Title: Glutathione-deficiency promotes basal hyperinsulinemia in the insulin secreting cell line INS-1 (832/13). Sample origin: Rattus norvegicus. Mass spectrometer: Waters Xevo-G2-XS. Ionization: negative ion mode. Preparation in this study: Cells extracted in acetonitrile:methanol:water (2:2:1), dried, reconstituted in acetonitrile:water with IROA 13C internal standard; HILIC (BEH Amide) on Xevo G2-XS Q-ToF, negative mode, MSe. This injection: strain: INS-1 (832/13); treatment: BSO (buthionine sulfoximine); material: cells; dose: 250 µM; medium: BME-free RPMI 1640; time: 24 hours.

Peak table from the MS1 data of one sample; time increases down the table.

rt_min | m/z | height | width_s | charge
9.25 | 265.146 | 5.6e3 | 3 | -
9.26 | 316.925 | 5.4e3 | 2 | -
9.27 | 431.148 | 5.7e3 | 25 | -
9.27 | 255.232 | 1.1e4 | 51 | -
9.29 | 194.905 | 2.2e4 | 66 | -
9.30 | 274.883 | 1.6e4 | 9 | -
9.30 | 256.962 | 2.2e4 | 26 | -
9.30 | 248.973 | 9.2e3 | 3 | -
9.31 | 265.146 | 5.9e3 | 7 | -
9.33 | 398.114 | 5.5e3 | 9 | -
9.34 | 286.910 | 1.1e4 | 13 | -
9.34 | 221.031 | 7.7e3 | 21 | -
9.35 | 286.914 | 1.1e4 | 7 | -
9.37 | 248.970 | 8.6e3 | 6 | -
9.37 | 250.980 | 4.9e3 | 12 | -
9.38 | 177.902 | 6.6e3 | 74 | -
9.39 | 273.889 | 6.1e3 | 17 | -
9.39 | 280.105 | 6.1e3 | 14 | -
9.42 | 248.970 | 8.7e3 | 2 | -
9.47 | 255.235 | 1.0e4 | 2 | -
9.47 | 155.946 | 8.6e3 | 65 | -
9.47 | 178.982 | 6.4e3 | 74 | -
9.49 | 273.889 | 5.6e3 | 8 | -
9.51 | 398.118 | 6.0e3 | 14 | -
9.52 | 201.024 | 6.3e3 | 30 | -
9.52 | 280.101 | 5.6e3 | 7 | -
9.53 | 197.994 | 7.6e3 | 66 | -
9.53 | 294.884 | 1.3e4 | 65 | -
9.54 | 316.928 | 6.5e3 | 50 | -
9.55 | 196.992 | 6.1e4 | 65 | -
9.55 | 173.956 | 2.3e4 | 58 | -
9.55 | 310.902 | 1.2e4 | 43 | -
9.55 | 334.938 | 5.3e3 | 47 | -
9.56 | 370.868 | 1.6e4 | 36 | 1
9.56 | 336.898 | 1.0e4 | 48 | 1
9.56 | 293.891 | 9.7e3 | 44 | -
9.56 | 292.891 | 5.6e4 | 42 | -
9.56 | 256.962 | 2.7e4 | 20 | -
9.56 | 233.923 | 1.5e4 | 52 | -
9.56 | 352.857 | 9.2e3 | 35 | 1
9.56 | 258.922 | 6.2e3 | 61 | -
9.57 | 274.883 | 2.0e4 | 7 | -
9.57 | 286.910 | 1.4e4 | 3 | 1
9.57 | 250.980 | 5.8e3 | 10 | -
9.58 | 208.933 | 1.4e4 | 69 | -
9.58 | 214.913 | 1.1e4 | 37 | -
9.58 | 221.031 | 8.6e3 | 9 | -
9.58 | 210.931 | 5.7e3 | 68 | -
9.62 | 286.910 | 1.1e4 | 12 | -
9.69 | 221.028 | 6.7e3 | 7 | -
9.69 | 383.230 | 5.1e3 | 11 | -
9.70 | 183.011 | 9.5e3 | 12 | 1
9.70 | 293.179 | 6.5e4 | 9 | 1
9.70 | 325.512 | 3.5e4 | 8 | 1
9.70 | 297.152 | 1.6e4 | 17 | -
9.70 | 421.226 | 1.5e4 | 13 | 1
9.70 | 398.232 | 7.3e3 | 11 | 1
9.71 | 473.280 | 5.4e3 | 4 | 1
9.71 | 425.258 | 5.3e4 | 10 | 1
9.71 | 469.284 | 2.8e4 | 10 | 1
9.71 | 265.146 | 1.1e4 | 10 | 1
9.71 | 307.194 | 9.1e3 | 11 | 1
9.71 | 234.920 | 6.0e3 | 7 | -
9.71 | 473.284 | 5.4e3 | 14 | 1
9.72 | 513.309 | 1.4e4 | 11 | 1
9.72 | 577.125 | 5.9e3 | 12 | -
9.74 | 557.336 | 6.3e3 | 12 | -
9.74 | 417.209 | 5.1e3 | 12 | 1
9.78 | 269.246 | 1.2e4 | 6 | -
9.81 | 284.267 | 1.0e4 | 12 | -
9.91 | 248.973 | 6.9e4 | 43 | -
9.94 | 425.122 | 4.9e3 | 17 | -
9.98 | 212.223 | 3.4e4 | 42 | -
10.00 | 212.339 | 9.0e3 | 14 | -
10.01 | 300.953 | 5.5e3 | 46 | -
10.02 | 282.254 | 9.4e3 | 2 | -
10.05 | 166.982 | 5.7e3 | 9 | -
10.07 | 96.976 | 1.8e4 | 23 | -
10.07 | 120.017 | 9.1e3 | 33 | -
10.08 | 77.968 | 9.1e3 | 30 | -
10.08 | 140.998 | 6.2e3 | 31 | -
10.08 | 268.128 | 5.4e3 | 7 | -
10.08 | 218.975 | 5.2e3 | 14 | -
10.08 | 221.028 | 3.5e4 | 7 | 1
10.08 | 75.960 | 4.9e3 | 34 | -
10.08 | 121.013 | 4.9e3 | 15 | -
10.09 | 95.978 | 2.2e4 | 29 | -
10.09 | 173.956 | 1.7e4 | 16 | -
10.09 | 178.983 | 3.3e4 | 28 | 1
10.09 | 174.954 | 1.4e4 | 16 | -
10.09 | 242.101 | 7.6e3 | 14 | -
10.09 | 78.963 | 7.4e3 | 22 | -
10.09 | 292.890 | 6.4e3 | 18 | -
10.10 | 256.962 | 3.1e4 | 4 | -
10.11 | 92.963 | 9.3e3 | 29 | -
10.11 | 233.923 | 6.1e3 | 11 | -
10.12 | 232.925 | 4.3e4 | 10 | -
10.12 | 256.958 | 3.5e4 | 6 | 1
10.12 | 234.923 | 5.2e3 | 12 | -
10.15 | 248.076 | 5.1e3 | 3 | -
10.17 | 232.922 | 3.8e4 | 6 | -
10.19 | 282.251 | 1.3e4 | 44 | -
10.23 | 254.983 | 8.2e3 | 43 | -
10.24 | 269.246 | 9.4e3 | 20 | 1
10.24 | 248.079 | 5.6e3 | 15 | 1
10.24 | 221.031 | 2.0e4 | 2 | -
10.25 | 284.267 | 2.1e4 | 22 | -
10.27 | 242.104 | 6.3e3 | 20 | -
10.32 | 237.090 | 7.7e4 | 64 | 1
10.34 | 248.079 | 5.6e3 | 6 | 2
10.38 | 256.962 | 1.6e4 | 5 | -
10.39 | 221.031 | 1.6e4 | 6 | -
10.39 | 269.249 | 7.4e3 | 3 | -
10.42 | 265.146 | 1.2e4 | 28 | -
10.43 | 269.246 | 6.8e3 | 2 | -
10.49 | 221.031 | 1.4e4 | 5 | -
10.51 | 269.246 | 6.6e3 | 5 | -
10.53 | 256.962 | 1.5e4 | 3 | -
10.56 | 265.149 | 1.2e4 | 4 | -
10.56 | 269.249 | 6.3e3 | 4 | -
10.59 | 221.031 | 1.2e4 | 22 | -
10.60 | 269.246 | 6.3e3 | 4 | -
10.66 | 242.104 | 5.7e3 | 3 | -
10.70 | 284.267 | 1.7e4 | 17 | -
10.70 | 256.958 | 1.4e4 | 3 | -
10.73 | 265.146 | 1.2e4 | 14 | -
10.81 | 282.254 | 9.9e3 | 4 | -
10.83 | 256.958 | 1.2e4 | 3 | 1
10.89 | 265.146 | 1.3e4 | 8 | -
10.90 | 282.251 | 1.0e4 | 8 | -
10.92 | 269.249 | 7.0e3 | 8 | 1
10.93 | 242.104 | 5.4e3 | 11 | -
10.97 | 265.149 | 1.3e4 | 4 | -
11.02 | 256.958 | 1.3e4 | 4 | 1
11.04 | 284.267 | 1.9e4 | 16 | -
11.04 | 265.146 | 1.4e4 | 17 | -
11.04 | 282.254 | 9.1e3 | 2 | -
11.04 | 269.249 | 7.2e3 | 5 | -
11.09 | 282.251 | 9.2e3 | 15 | -
11.12 | 135.944 | 1.5e4 | 97 | -
11.13 | 256.958 | 1.5e4 | 4 | -
11.22 | 265.149 | 1.3e4 | 2 | -
11.22 | 221.031 | 8.3e3 | 3 | 1
11.26 | 221.028 | 8.3e3 | 2 | -
11.27 | 269.249 | 7.3e3 | 14 | -
11.29 | 254.908 | 6.5e3 | 3 | -
11.43 | 221.031 | 8.2e3 | 7 | -
11.47 | 254.905 | 7.5e3 | 28 | -
11.49 | 256.962 | 2.0e4 | 39 | -
11.51 | 269.249 | 6.9e3 | 7 | 1
11.52 | 234.920 | 5.0e3 | 6 | -
11.54 | 256.962 | 2.2e4 | 2 | -
11.55 | 221.028 | 8.4e3 | 13 | -
11.57 | 232.925 | 4.6e4 | 20 | -
11.60 | 265.146 | 1.4e4 | 23 | -
11.65 | 248.079 | 4.9e3 | 21 | -
11.66 | 256.958 | 2.5e4 | 8 | -
11.66 | 265.146 | 1.4e4 | 6 | -
11.70 | 254.908 | 9.4e3 | 4 | -
11.71 | 248.973 | 2.4e4 | 14 | -
11.75 | 265.149 | 1.3e4 | 3 | -
11.81 | 234.923 | 6.7e3 | 4 | -
11.86 | 256.958 | 3.0e4 | 7 | -
11.91 | 282.254 | 9.2e3 | 3 | -
11.91 | 234.923 | 7.3e3 | 4 | -
11.92 | 221.031 | 9.2e3 | 22 | -
11.92 | 278.941 | 5.7e3 | 34 | -
11.94 | 234.920 | 7.3e3 | 2 | -
11.96 | 269.246 | 6.6e3 | 2 | -
